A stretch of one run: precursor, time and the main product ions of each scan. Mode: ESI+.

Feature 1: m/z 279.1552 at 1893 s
```
123.1641;35
131.9931;28
144.8979;24
148.9955;263
151.0892;54
160.9972;22
165.1417;22
167.0334;115
179.1059;21
191.1982;50
204.9278;1000
219.0242;43
221.1252;35
235.1817;43
251.2027;73
261.2168;452
271.0226;28
```

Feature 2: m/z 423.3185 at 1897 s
```
153.1650;23
211.1859;22
233.2816;32
235.2673;23
279.1602;32
311.2462;172
331.4039;25
333.2664;24
341.2460;40
349.2553;40
360.3986;20
363.1920;128
365.4397;53
367.2898;1000
377.3280;50
379.1042;47
380.3354;25
381.1812;46
382.2824;559
388.3203;21
405.3583;512
406.2740;208
414.7555;161
```

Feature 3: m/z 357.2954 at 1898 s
```
115.0374;173
133.0486;24
227.9216;56
267.9640;357
268.9666;23
287.0050;24
296.2903;21
298.8422;38
316.8538;1000
317.8546;38
326.8488;213
```

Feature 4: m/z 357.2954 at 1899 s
```
113.1461;44
114.9698;383
123.0753;36
133.0543;192
192.0921;28
211.1907;31
225.0629;22
226.9536;240
240.9246;47
245.1558;1000
257.1577;26
265.2414;45
269.1244;52
271.1909;40
281.2552;30
283.1719;26
291.1512;28
296.3209;27
297.1550;41
298.2117;27
299.1727;93
301.1999;23
312.2806;20
312.8839;22
322.2610;52
325.2185;22
339.2040;496
340.1732;157
348.7362;75
```

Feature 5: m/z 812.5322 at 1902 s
```
207.9280;765
426.4882;32
441.3744;51
454.1664;48
460.2892;34
473.5804;33
474.2384;50
496.3999;33
528.1307;49
594.1958;30
598.4274;28
605.6587;909
608.5504;39
622.3726;26
627.6010;431
689.6445;43
714.6959;303
715.5942;32
716.8308;50
725.5784;1000
727.1149;30
730.6750;40
752.4417;129
753.5532;230
754.6140;60
756.3864;68
766.3306;24
768.5964;67
771.4397;43
774.4318;39
776.3273;65
784.4371;35
785.4178;33
794.6420;277
795.6611;117
803.2611;42
```

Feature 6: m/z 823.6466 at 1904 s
```
423.2933;1000
494.6916;24
539.0214;28
600.5717;34
763.3954;25
764.6691;74
805.7251;91
```

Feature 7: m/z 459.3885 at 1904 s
```
95.9219;41
114.0289;38
134.0005;265
134.9834;88
143.1326;48
144.9239;45
158.0003;141
164.1045;36
175.0262;1000
177.9292;41
183.7974;42
205.1161;43
254.2590;34
316.8994;164
344.1583;40
347.1346;105
399.4000;43
400.2494;40
400.9928;236
403.1971;277
459.3860;34
```

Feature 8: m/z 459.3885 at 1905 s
```
133.9752;55
153.0890;56
174.9916;397
193.0259;63
221.2121;79
268.2180;53
270.0045;48
271.0797;70
291.3329;60
314.2706;48
327.1984;47
329.3300;50
333.3318;46
339.4180;107
347.1923;54
361.1556;81
383.2934;53
385.2244;58
386.0117;71
399.3316;295
400.3593;317
401.1088;911
402.1776;89
403.1357;1000
403.9872;86
411.1251;57
414.1980;108
417.3132;109
423.4490;64
424.3567;58
428.8156;46
441.3466;845
442.3006;624
443.0878;48
449.8167;157
450.8915;53
```

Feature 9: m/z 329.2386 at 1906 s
```
137.0715;7
153.1530;7
174.9756;11
176.9729;6
181.1049;6
203.1277;5
208.9569;23
210.2500;5
211.1188;6
217.0670;7
220.1031;5
221.0992;12
249.1104;5
251.0206;145
252.2179;8
253.0720;162
255.2067;27
266.1807;5
268.2225;16
269.0163;25
273.1358;9
287.1212;10
293.2118;7
297.2503;10
311.2217;85
312.1750;33
329.2394;1000
```

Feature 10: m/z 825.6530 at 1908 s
```
423.3744;507
424.3183;1000
425.3044;538
765.5779;22
766.5443;104
767.4319;33
807.5518;79
808.6058;21
```

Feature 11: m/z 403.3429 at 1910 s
```
159.1576;23
175.1037;40
176.1374;61
177.0562;29
193.1823;26
202.1258;23
203.1323;28
204.1664;24
215.1808;24
217.1122;37
229.0935;28
230.1436;42
240.2359;27
254.2134;51
255.2327;25
257.1945;35
258.2261;42
272.2220;46
273.2245;33
276.2017;53
283.3071;26
284.3268;23
286.2465;23
304.2614;27
325.3124;25
342.3145;29
343.2869;36
356.3264;44
357.3461;53
365.3689;51
366.2989;327
367.3030;663
383.4157;41
384.3441;646
385.3296;1000
386.3599;24
```

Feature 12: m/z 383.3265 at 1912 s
```
107.1161;31
125.1365;80
126.0744;96
143.1693;86
148.9275;51
155.0879;52
157.0815;90
159.1934;68
173.1361;115
183.1920;110
185.1303;82
197.0697;94
200.2451;134
213.1151;61
225.2068;105
229.2244;40
249.7781;58
255.1120;29
271.2217;125
273.2761;67
289.7949;260
299.1640;108
309.9583;210
312.3152;96
323.3226;655
327.2217;182
337.3563;94
339.0536;107
342.3564;512
343.3628;46
344.9727;73
346.8003;48
365.3315;1000
366.2867;125
```

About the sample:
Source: Homo sapiens
Acquired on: LTQ Orbitrap Velos
Study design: Human Calu-3 lung cells were infected with pandemic H1N1 influenza virus (Cal04) or mock-infected, and lipids were profiled over a time course. Five biological replicates per condition and time point were collected.
Strain: Calu-3
Material: cultured lung cells, lipid extract
Method: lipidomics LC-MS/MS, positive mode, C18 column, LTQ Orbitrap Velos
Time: 36 h
Extract: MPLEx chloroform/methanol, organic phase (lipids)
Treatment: pandemic H1N1 influenza virus (Cal04)
Project: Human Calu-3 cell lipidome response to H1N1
